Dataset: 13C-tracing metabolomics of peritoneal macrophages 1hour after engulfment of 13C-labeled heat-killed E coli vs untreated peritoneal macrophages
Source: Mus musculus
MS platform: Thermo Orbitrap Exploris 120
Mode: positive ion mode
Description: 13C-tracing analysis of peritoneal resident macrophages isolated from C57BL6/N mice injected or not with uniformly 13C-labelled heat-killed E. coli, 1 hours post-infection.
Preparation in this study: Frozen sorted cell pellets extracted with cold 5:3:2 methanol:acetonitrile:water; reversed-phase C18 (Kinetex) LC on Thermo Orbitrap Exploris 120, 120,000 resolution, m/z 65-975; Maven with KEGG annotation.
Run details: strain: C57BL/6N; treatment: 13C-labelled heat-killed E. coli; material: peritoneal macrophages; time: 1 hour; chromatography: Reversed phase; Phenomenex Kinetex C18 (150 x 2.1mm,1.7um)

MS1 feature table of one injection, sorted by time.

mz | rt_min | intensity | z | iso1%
112.018 | 0.04 | 5.7e5 | - | -
172.956 | 0.04 | 4.1e5 | - | -
485.812 | 0.05 | 9.0e4 | - | -
467.801 | 0.07 | 8.0e4 | - | -
100.014 | 0.09 | 1.5e5 | - | -
101.012 | 0.10 | 5.9e4 | - | -
101.509 | 0.10 | 1.4e5 | - | -
111.522 | 0.11 | 1.3e5 | - | -
81.521 | 0.12 | 1.3e6 | - | -
98.014 | 0.12 | 6.4e5 | - | -
100.510 | 0.13 | 9.8e5 | - | -
81.521 | 0.19 | 1.2e6 | - | -
282.910 | 0.21 | 1.5e5 | - | -
81.521 | 0.23 | 1.2e6 | - | -
184.986 | 0.24 | 4.3e5 | - | -
111.020 | 0.25 | 1.2e6 | - | -
81.521 | 0.27 | 1.2e6 | - | -
90.009 | 0.29 | 2.2e5 | - | -
149.956 | 0.29 | 8.9e4 | - | -
77.999 | 0.31 | 3.4e5 | - | -
259.894 | 0.33 | 8.1e4 | - | -
81.521 | 0.35 | 1.2e6 | - | -
102.034 | 0.35 | 6.7e5 | - | -
113.964 | 0.36 | 1.3e6 | - | -
241.884 | 0.36 | 9.4e4 | - | -
159.962 | 0.36 | 6.2e4 | - | -
303.884 | 0.39 | 9.5e4 | - | -
159.965 | 0.39 | 9.2e4 | - | -
148.977 | 0.41 | 2.9e5 | - | -
98.510 | 0.41 | 6.4e4 | - | -
98.510 | 0.42 | 7.1e4 | - | -
100.510 | 0.44 | 8.4e5 | - | -
276.897 | 0.44 | 7.8e4 | - | -
130.967 | 0.44 | 2.5e5 | - | -
128.951 | 0.44 | 7.3e4 | - | -
184.961 | 0.44 | 6.7e4 | - | -
97.515 | 0.45 | 5.9e5 | - | -
90.009 | 0.48 | 2.2e5 | - | -
156.966 | 0.48 | 1.7e5 | - | -
254.949 | 0.48 | 7.9e4 | - | -
81.521 | 0.50 | 1.2e6 | - | -
186.956 | 0.50 | 9.7e5 | 1 | 3
199.988 | 0.50 | 3.3e5 | - | -
114.972 | 0.50 | 2.1e5 | - | -
204.967 | 0.51 | 1.4e5 | - | -
201.008 | 0.51 | 9.9e4 | - | -
236.939 | 0.52 | 1.4e5 | - | -
176.972 | 0.53 | 7.2e5 | 1 | 3
171.993 | 0.53 | 3.9e5 | - | -
137.988 | 0.53 | 6.0e4 | - | -
200.766 | 0.53 | 9.7e4 | - | -
82.022 | 0.54 | 2.8e5 | - | -
94.545 | 0.54 | 1.8e5 | - | -
74.032 | 0.54 | 1.3e5 | - | -
205.438 | 0.54 | 4.8e5 | 3 | 23
100.024 | 0.54 | 1.2e5 | - | -
186.956 | 0.55 | 8.5e5 | - | -
307.653 | 0.55 | 2.8e5 | 2 | 25
250.961 | 0.55 | 1.4e5 | - | -
129.594 | 0.55 | 1.2e5 | - | -
266.938 | 0.55 | 1.2e5 | - | -
156.593 | 0.55 | 1.0e5 | - | -
260.924 | 0.55 | 9.4e4 | - | -
94.546 | 0.55 | 8.1e5 | - | -
239.967 | 0.55 | 6.7e5 | 1 | 12
102.536 | 0.55 | 6.5e5 | - | -
84.960 | 0.55 | 5.5e5 | - | -
229.099 | 0.55 | 3.8e5 | 3 | 35
99.034 | 0.55 | 3.8e5 | - | -
255.944 | 0.55 | 3.6e5 | - | -
235.000 | 0.55 | 2.5e5 | - | -
138.108 | 0.55 | 2.1e5 | - | -
232.928 | 0.55 | 2.0e5 | - | -
265.016 | 0.55 | 2.0e5 | - | -
90.028 | 0.55 | 1.8e5 | - | -
243.922 | 0.55 | 1.5e5 | - | -
225.912 | 0.55 | 1.2e5 | - | -
227.945 | 0.55 | 9.4e4 | - | -
150.807 | 0.55 | 9.0e4 | - | -
101.528 | 0.55 | 8.2e4 | - | -
95.546 | 0.55 | 8.2e4 | - | -
250.612 | 0.55 | 7.9e4 | - | -
250.939 | 0.55 | 7.4e4 | - | -
325.965 | 0.55 | 6.9e4 | - | -
142.590 | 0.55 | 6.3e4 | - | -
103.051 | 0.55 | 6.1e4 | - | -
110.542 | 0.56 | 1.2e6 | - | -
123.040 | 0.56 | 1.1e6 | 1 | 11
82.022 | 0.56 | 9.2e5 | - | -
102.553 | 0.56 | 7.8e5 | - | -
112.087 | 0.56 | 7.0e5 | - | -
74.531 | 0.56 | 6.9e5 | - | -
152.036 | 0.56 | 5.7e5 | - | -
97.992 | 0.56 | 5.2e5 | - | -
257.977 | 0.56 | 4.5e5 | 1 | 11
242.000 | 0.56 | 3.8e5 | 1 | 27
100.025 | 0.56 | 3.5e5 | - | -
185.023 | 0.56 | 2.2e5 | - | -
84.038 | 0.56 | 2.2e5 | - | -
70.514 | 0.56 | 2.2e5 | - | -
89.108 | 0.56 | 2.2e5 | - | -
152.111 | 0.56 | 2.1e5 | - | -
162.007 | 0.56 | 1.9e5 | - | -
216.951 | 0.56 | 1.9e5 | - | -
139.018 | 0.56 | 1.8e5 | - | -
104.542 | 0.56 | 1.8e5 | - | -
104.031 | 0.56 | 1.8e5 | - | -
166.114 | 0.56 | 1.7e5 | - | -
91.524 | 0.56 | 1.6e5 | - | -
111.550 | 0.56 | 1.5e5 | - | -
214.918 | 0.56 | 1.4e5 | - | -
102.533 | 0.56 | 1.4e5 | - | -
81.014 | 0.56 | 1.3e5 | - | -
82.019 | 0.56 | 1.2e5 | - | -
244.947 | 0.56 | 1.1e5 | - | -
273.955 | 0.56 | 1.1e5 | - | -
184.028 | 0.56 | 1.0e5 | - | -
282.491 | 0.56 | 1.0e5 | - | -
97.534 | 0.56 | 1.0e5 | - | -
136.008 | 0.56 | 1.0e5 | - | -
171.006 | 0.56 | 1.0e5 | - | -
102.970 | 0.56 | 8.8e4 | - | -
149.597 | 0.56 | 8.8e4 | - | -
92.541 | 0.56 | 8.1e4 | - | -
111.531 | 0.56 | 7.8e4 | - | -
134.992 | 0.56 | 7.7e4 | - | -
118.035 | 0.56 | 7.5e4 | - | -
103.055 | 0.56 | 7.3e4 | - | -
267.013 | 0.56 | 7.1e4 | - | -
237.908 | 0.56 | 7.0e4 | - | -
253.011 | 0.56 | 6.9e4 | - | -
234.961 | 0.56 | 6.0e4 | - | -
153.133 | 0.56 | 1.3e6 | - | -
95.044 | 0.56 | 9.5e5 | - | -
110.009 | 0.56 | 9.4e5 | 1 | 13
109.579 | 0.56 | 7.0e5 | - | -
117.576 | 0.56 | 6.1e5 | - | -
111.039 | 0.56 | 5.8e5 | - | -
234.145 | 0.56 | 5.8e5 | - | -
102.571 | 0.56 | 5.5e5 | - | -
258.145 | 0.56 | 4.9e5 | - | -
74.032 | 0.56 | 4.7e5 | - | -
91.543 | 0.56 | 4.6e5 | - | -
94.547 | 0.56 | 4.5e5 | - | -
138.089 | 0.56 | 4.1e5 | - | -
169.046 | 0.56 | 3.4e5 | - | -
79.520 | 0.56 | 3.2e5 | - | -
124.584 | 0.56 | 3.1e5 | - | -
275.171 | 0.56 | 3.0e5 | - | -
100.033 | 0.56 | 2.7e5 | - | -
129.020 | 0.56 | 2.5e5 | - | -
74.033 | 0.56 | 2.4e5 | - | -
141.051 | 0.56 | 2.3e5 | - | -
271.916 | 0.56 | 2.2e5 | - | -
206.119 | 0.56 | 2.1e5 | - | -
146.030 | 0.56 | 2.0e5 | - | -
71.529 | 0.56 | 1.7e5 | - | -
82.014 | 0.56 | 1.6e5 | - | -
108.571 | 0.56 | 1.5e5 | - | -
132.077 | 0.56 | 1.5e5 | - | -
343.145 | 0.56 | 1.4e5 | - | -
93.121 | 0.56 | 1.2e5 | - | -
96.553 | 0.56 | 1.1e5 | - | -
103.552 | 0.56 | 1.0e5 | - | -
280.993 | 0.56 | 1.0e5 | - | -
103.053 | 0.56 | 9.8e4 | - | -
248.900 | 0.56 | 9.1e4 | - | -
147.516 | 0.56 | 8.9e4 | - | -
72.009 | 0.56 | 8.1e4 | - | -
244.129 | 0.56 | 7.6e4 | - | -
119.547 | 0.56 | 7.4e4 | - | -
211.984 | 0.56 | 6.6e4 | - | -
204.134 | 0.57 | 8.0e5 | - | -
129.576 | 0.57 | 6.2e5 | - | -
218.150 | 0.57 | 6.2e5 | - | -
325.161 | 0.57 | 5.5e5 | - | -
146.165 | 0.57 | 4.9e5 | - | -
163.108 | 0.57 | 4.3e5 | - | -
262.151 | 0.57 | 4.0e5 | - | -
122.587 | 0.57 | 2.9e5 | - | -
248.160 | 0.57 | 2.9e5 | - | -
243.109 | 0.57 | 2.9e5 | - | -
131.579 | 0.57 | 2.8e5 | - | -
232.140 | 0.57 | 2.5e5 | - | -
72.081 | 0.57 | 2.4e5 | - | -
276.155 | 0.57 | 2.2e5 | - | -
72.028 | 0.57 | 2.2e5 | - | -
115.579 | 0.57 | 2.1e5 | - | -
263.146 | 0.57 | 1.8e5 | - | -
122.058 | 0.57 | 1.6e5 | - | -
129.102 | 0.57 | 1.5e5 | - | -
138.581 | 0.57 | 1.4e5 | - | -
138.587 | 0.57 | 1.4e5 | - | -
255.939 | 0.57 | 1.3e5 | - | -
270.120 | 0.57 | 1.3e5 | - | -
123.582 | 0.57 | 1.2e5 | - | -
261.156 | 0.57 | 1.2e5 | - | -
289.162 | 0.57 | 1.1e5 | - | -
395.131 | 0.57 | 1.1e5 | - | -
213.098 | 0.57 | 8.5e4 | - | -
